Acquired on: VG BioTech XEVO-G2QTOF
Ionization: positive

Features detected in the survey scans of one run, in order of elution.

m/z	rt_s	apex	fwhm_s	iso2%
182.984	3	3.4e2	1	-
145.928	4	2.9e2	1	-
186.961	4	2.7e2	1	-
159.970	5	3.7e2	1	-
130.967	5	3.6e2	2	-
158.004	5	3.4e2	1	-
163.941	5	2.8e2	2	-
159.967	6	3.3e2	2	-
113.964	7	3.4e2	1	-
158.002	7	3.3e2	4	-
182.988	7	3.2e2	1	-
159.969	9	4.6e2	4	-
113.964	10	2.9e2	2	-
143.960	11	3.2e2	2	-
158.005	13	3.5e2	1	-
159.970	14	4.7e2	3	-
130.969	15	3.3e2	1	-
158.002	15	3.0e2	1	-
159.966	16	3.1e2	1	-
159.971	17	3.8e2	1	-
130.966	17	4.3e2	2	-
182.985	18	2.9e2	1	-
145.928	18	2.9e2	1	-
159.969	19	5.3e2	2	-
128.952	20	2.9e2	1	-
186.956	21	5.3e2	5	-
158.003	21	3.5e2	1	-
159.967	21	3.3e2	3	-
158.003	24	3.2e2	2	-
186.957	24	5.9e2	4	-
130.967	25	2.8e2	2	-
113.963	25	2.8e2	4	-
143.960	26	4.0e2	0	-
135.945	27	3.1e2	1	-
159.973	27	2.9e2	2	-
186.955	27	5.4e2	1	-
130.966	28	4.1e2	1	-
182.986	28	3.0e2	1	-
143.959	30	2.8e2	2	-
159.969	30	5.0e2	3	-
113.964	31	3.4e2	1	-
135.946	31	3.1e2	1	-
158.004	31	3.1e2	1	-
186.956	32	5.6e2	3	-
130.966	33	3.9e2	2	-
135.944	33	3.2e2	1	-
143.955	33	3.9e2	1	-
128.951	34	3.6e2	1	-
159.970	35	4.0e2	2	-
186.956	35	5.2e2	1	-
130.963	36	3.8e2	0	-
135.946	37	2.8e2	2	-
158.004	37	2.8e2	3	-
159.969	37	3.5e2	2	-
130.966	37	3.5e2	1	-
128.950	38	3.0e2	1	-
158.002	39	3.2e2	2	-
186.958	39	5.0e2	3	-
159.970	40	3.4e2	3	-
153.038	42	4.0e2	0	-
187.057	42	3.1e2	1	-
130.969	42	3.3e2	1	-
146.030	42	5.2e2	1	-
102.036	42	3.1e2	1	-
129.139	43	6.1e2	2	-
328.901	43	5.5e2	1	-
102.033	43	4.8e2	2	-
410.928	43	3.2e2	1	-
232.927	43	3.0e2	1	-
126.992	43	2.8e2	1	-
255.939	43	5.0e2	0	-
241.967	43	3.7e2	1	-
243.999	43	2.9e2	1	-
427.901	43	5.7e2	2	-
263.933	43	3.9e2	1	-
218.985	43	5.0e2	2	-
638.883	43	4.0e2	1	-
203.974	43	3.7e2	2	-
296.944	43	3.1e2	1	-
151.950	43	3.1e2	1	-
147.169	44	3.0e2	1	-
313.923	44	5.1e2	2	-
265.930	44	3.8e2	2	-
524.899	44	3.4e2	1	-
400.906	44	5.3e2	1	-
314.921	44	4.8e2	2	-
458.857	44	4.7e2	1	-
270.946	44	4.4e2	1	-
257.979	44	4.1e2	2	-
443.879	44	3.4e2	1	-
232.929	44	3.4e2	1	-
113.010	44	3.2e2	1	-
557.856	44	3.1e2	1	-
383.931	44	5.9e2	1	-
410.925	44	4.6e2	3	-
105.003	44	4.3e2	1	-
640.880	44	4.2e2	2	-
284.925	44	3.6e2	2	-
330.934	44	3.1e2	2	-
243.003	44	3.1e2	2	-
639.891	44	4.7e2	1	-
540.878	44	4.6e2	2	-
412.921	44	4.4e2	2	-
443.890	44	4.3e2	0	-
344.881	44	3.7e2	1	-
556.859	44	6.4e2	3	-
444.880	44	4.9e2	2	-
240.970	44	4.6e2	2	-
218.950	44	4.5e2	3	-
558.862	44	3.2e2	2	-
671.843	44	3.0e2	1	-
129.040	44	2.9e2	3	-
102.034	44	3.9e2	2	-
257.974	44	3.6e2	1	-
638.895	44	2.9e2	1	-
384.925	44	6.7e2	3	25
263.933	44	5.4e2	0	-
330.928	44	4.3e2	3	-
132.131	44	3.7e2	2	-
270.948	44	3.6e2	2	-
400.898	44	3.3e2	1	-
284.931	44	2.9e2	1	-
656.859	45	5.3e2	1	-
255.942	45	4.1e2	3	-
558.851	45	3.2e2	1	-
398.903	45	6.3e2	1	-
400.905	45	3.7e2	1	-
140.962	45	3.0e2	1	-
654.854	45	2.9e2	2	-
414.882	45	3.4e2	1	-
217.952	45	3.9e2	4	-
226.991	45	3.6e2	2	-
269.949	45	3.9e2	1	-
167.014	45	3.2e2	1	-
640.886	45	2.8e2	1	-
314.915	45	2.9e2	1	-
398.915	45	4.1e2	1	-
244.000	45	3.1e2	1	-
444.877	45	3.7e2	1	-
149.954	46	4.5e2	2	-
152.035	46	4.2e2	1	-
398.999	46	3.9e2	1	-
147.113	46	6.5e2	2	-
285.022	46	3.2e2	1	-
313.918	46	3.0e2	1	-
269.051	46	2.8e2	1	-
201.073	46	5.2e2	1	-
217.051	46	5.2e2	2	-
385.024	46	2.9e2	1	-
242.005	46	2.9e2	1	-
287.056	47	3.1e2	1	-
366.860	47	5.0e2	1	-
350.883	47	3.3e2	1	-
132.135	47	4.6e2	2	-
239.030	47	3.7e2	1	-
536.912	47	3.5e2	1	-
450.826	47	4.8e2	1	-
338.845	47	4.6e2	2	-
518.809	47	3.9e2	1	-
420.970	47	3.9e2	1	-
404.831	47	6.5e2	1	-
322.990	47	4.3e2	2	54
448.976	47	2.9e2	0	-
404.825	47	6.2e2	2	-
420.808	47	4.1e2	2	-
238.906	47	3.9e2	2	-
490.786	47	4.8e2	2	-
574.874	47	3.7e2	2	-
504.768	48	5.4e2	2	-
406.824	48	3.8e2	2	-
588.731	48	3.5e2	1	-
490.910	48	3.4e2	1	-
628.826	48	5.6e2	1	-
490.791	48	5.4e2	1	-
572.750	48	4.5e2	2	-
658.713	48	3.4e2	1	-
390.939	48	3.0e2	1	-
156.077	48	3.9e2	2	-
740.675	48	3.7e2	1	-
574.750	48	3.4e2	2	-
742.680	48	2.9e2	1	-
442.791	48	2.8e2	0	-
334.990	48	3.7e2	1	-
231.989	48	3.6e2	1	-
546.847	48	3.4e2	1	-
878.590	48	4.5e2	1	-
546.739	48	3.4e2	1	-
378.927	48	3.3e2	1	-
176.121	48	3.1e2	1	-
656.716	48	4.4e2	2	-
164.075	48	3.6e2	2	-
306.985	48	3.0e2	1	-
588.880	48	4.1e2	1	-
390.942	48	3.9e2	1	-
658.703	48	3.2e2	1	-
294.967	48	3.1e2	1	-
642.839	48	3.0e2	1	-
962.534	49	6.7e2	1	-
211.009	49	5.4e2	2	-
420.959	49	3.3e2	2	-
670.848	49	5.2e2	1	-
543.734	49	6.3e2	2	-
1130.465	49	5.5e2	1	98
1047.504	49	5.4e2	1	39
376.805	49	4.3e2	1	-
132.132	49	4.1e2	1	-
882.571	49	2.9e2	1	-
1046.493	49	4.9e2	1	-
1384.350	49	3.6e2	1	-
546.862	49	3.3e2	1	-
545.734	49	3.1e2	3	-
1134.491	49	2.9e2	1	-
966.530	49	2.8e2	1	-
102.055	49	3.4e2	2	-
390.947	49	5.3e2	1	-
210.885	49	4.3e2	2	-
1089.485	49	4.1e2	1	52
526.755	49	3.1e2	1	-
274.870	49	3.0e2	1	-
964.556	49	6.6e2	1	-
464.726	49	3.4e2	1	-
207.889	49	6.1e2	1	-
459.771	49	5.9e2	2	-
1046.505	49	5.6e2	1	-
1134.456	49	3.0e2	1	-
634.655	49	4.7e2	1	-
462.764	49	4.7e2	1	-
716.614	49	4.2e2	2	-
630.824	49	3.5e2	0	-
922.734	49	3.4e2	1	-
838.759	49	3.2e2	1	-
504.913	50	3.8e2	2	-
315.951	50	3.5e2	2	-
335.994	50	3.7e2	1	-
380.760	50	3.6e2	1	-
382.769	50	3.4e2	1	-
712.672	50	3.1e2	2	-
464.733	50	5.2e2	1	-
463.107	50	4.8e2	1	-
132.132	50	3.4e2	1	-
840.774	50	2.8e2	1	-
231.990	50	6.4e2	3	-
756.798	50	2.7e2	1	-
628.776	50	4.1e2	1	-
532.710	50	3.7e2	1	-
590.872	50	3.1e2	0	-
466.730	50	2.8e2	2	-
265.925	50	6.9e2	1	-
376.897	50	4.4e2	1	-
587.877	50	3.6e2	1	-
433.843	50	3.5e2	1	-
532.701	50	5.1e2	1	-
517.807	50	4.8e2	1	-
534.700	50	4.6e2	1	-
418.733	50	4.1e2	1	-
508.871	50	2.8e2	1	-
151.951	50	6.0e2	1	-
419.957	50	6.0e2	1	-
319.873	50	5.1e2	1	-
547.062	50	4.7e2	1	-
576.848	50	3.0e2	1	-
477.988	51	3.8e2	1	-
331.877	51	3.1e2	2	-
294.931	51	3.1e2	1	-
410.923	51	3.0e2	1	-
450.743	51	2.8e2	1	-
282.817	51	5.4e2	1	-
197.054	51	3.5e2	1	-
448.737	51	3.1e2	1	-
254.033	51	2.9e2	2	-
390.911	51	6.9e2	1	-
195.065	51	5.7e2	1	-
114.894	51	2.9e2	1	-
247.915	51	6.4e2	1	-
408.925	51	5.5e2	1	-
351.976	51	2.8e2	1	-
183.962	51	5.4e2	2	-
519.017	51	4.4e2	1	-
425.145	51	3.9e2	1	-
380.883	51	3.3e2	1	-
378.985	51	3.0e2	1	-
326.958	51	2.9e2	1	-
425.140	51	3.7e2	1	-
396.880	51	3.7e2	1	-
112.896	51	6.1e2	2	-
386.960	51	4.3e2	1	-
177.127	51	6.3e2	1	-
195.068	51	3.4e2	1	-
198.047	51	3.1e2	1	-
470.807	51	3.0e2	1	-
383.846	52	3.5e2	0	-
348.786	52	3.9e2	2	-
209.954	52	2.9e2	2	-
176.893	52	3.9e2	2	-
156.077	52	6.6e2	1	-
157.107	52	5.1e2	1	-
309.926	52	3.1e2	1	-
297.070	52	2.7e2	1	-
515.705	52	4.3e2	1	-
381.080	52	3.2e2	0	-
414.755	52	6.4e2	1	-
275.850	52	6.0e2	1	-
449.738	52	5.0e2	1	-
134.045	52	4.3e2	1	-
120.065	52	3.8e2	1	-
424.895	52	3.1e2	1	-
416.751	52	2.9e2	1	-
171.017	52	2.9e2	2	-
313.800	52	6.1e2	1	-
424.889	52	2.9e2	1	-
376.800	52	4.6e2	1	-
270.202	52	3.9e2	1	-
381.072	52	3.8e2	1	-
189.142	52	2.9e2	1	-
189.133	53	5.2e2	3	-
176.897	53	3.2e2	1	-
224.985	53	4.5e2	1	-
214.848	53	4.3e2	1	-
381.085	53	4.2e2	1	-
442.767	53	3.8e2	1	-
314.029	53	4.5e2	1	-
411.780	53	2.9e2	1	-
158.096	53	3.7e2	1	-
249.038	53	4.3e2	2	-
148.082	53	4.2e2	0	-
214.060	53	6.3e2	2	-
120.066	53	4.7e2	1	-
265.118	53	3.4e2	1	-
189.136	54	5.2e2	1	-
222.028	54	2.8e2	1	-
310.829	54	4.7e2	1	-
102.054	54	2.8e2	1	-
176.102	54	6.3e2	2	-
265.110	54	5.9e2	1	-
122.071	54	3.2e2	1	-
376.801	54	2.9e2	1	-
381.082	54	3.6e2	1	-
215.017	55	5.8e2	2	-
275.850	55	3.5e2	1	-
310.833	55	3.3e2	2	-
177.064	55	3.0e2	1	-
134.046	55	2.8e2	3	-
219.029	55	5.6e2	1	-
446.759	55	2.9e2	1	-
159.052	55	2.8e2	1	-
184.079	55	3.5e2	1	-
247.059	55	3.3e2	1	-
381.077	55	2.9e2	2	-
310.827	55	3.2e2	1	-
299.115	56	3.7e2	1	-
372.924	56	3.2e2	1	-
177.062	56	3.2e2	3	-
176.118	56	4.7e2	1	-
407.904	56	4.5e2	1	-
148.078	56	3.8e2	1	-
504.991	56	5.4e2	1	-
469.030	56	5.4e2	1	-
565.002	56	3.9e2	1	-
353.086	56	3.8e2	2	-
176.104	56	5.5e2	2	-
328.115	56	3.5e2	1	-
313.122	57	5.8e2	1	-
191.104	57	5.1e2	1	-
323.078	57	3.2e2	1	-
199.063	57	2.8e2	2	-
586.167	57	6.0e2	1	-
586.185	57	5.1e2	1	-
625.129	57	2.9e2	1	-
133.063	57	3.9e2	1	-
431.070	57	6.6e2	1	-
203.151	57	6.0e2	1	-
673.067	57	3.0e2	1	-
513.966	57	6.6e2	1	-
866.119	57	3.1e2	1	-
198.038	57	3.0e2	1	-
671.071	58	6.8e2	2	-
539.141	58	5.5e2	2	-
384.033	58	3.1e2	1	-
554.161	58	6.0e2	1	-
328.124	58	4.0e2	1	-
555.158	58	3.9e2	1	-
397.067	58	3.2e2	1	-
372.114	58	3.8e2	2	-
131.035	58	3.6e2	1	-
619.098	58	2.9e2	0	-
256.082	58	6.9e2	2	-
527.190	58	3.0e2	1	-
439.151	58	3.0e2	2	-
591.113	58	6.4e2	2	-
261.039	58	5.1e2	1	-
189.043	58	4.4e2	1	-
130.033	58	3.4e2	2	-
555.151	58	6.1e2	1	-
132.048	58	5.1e2	2	-
438.055	58	3.8e2	1	-
189.040	58	3.8e2	1	-
328.118	58	3.7e2	1	-
308.093	58	3.2e2	0	-
585.107	58	2.9e2	2	-
115.041	58	2.9e2	1	-
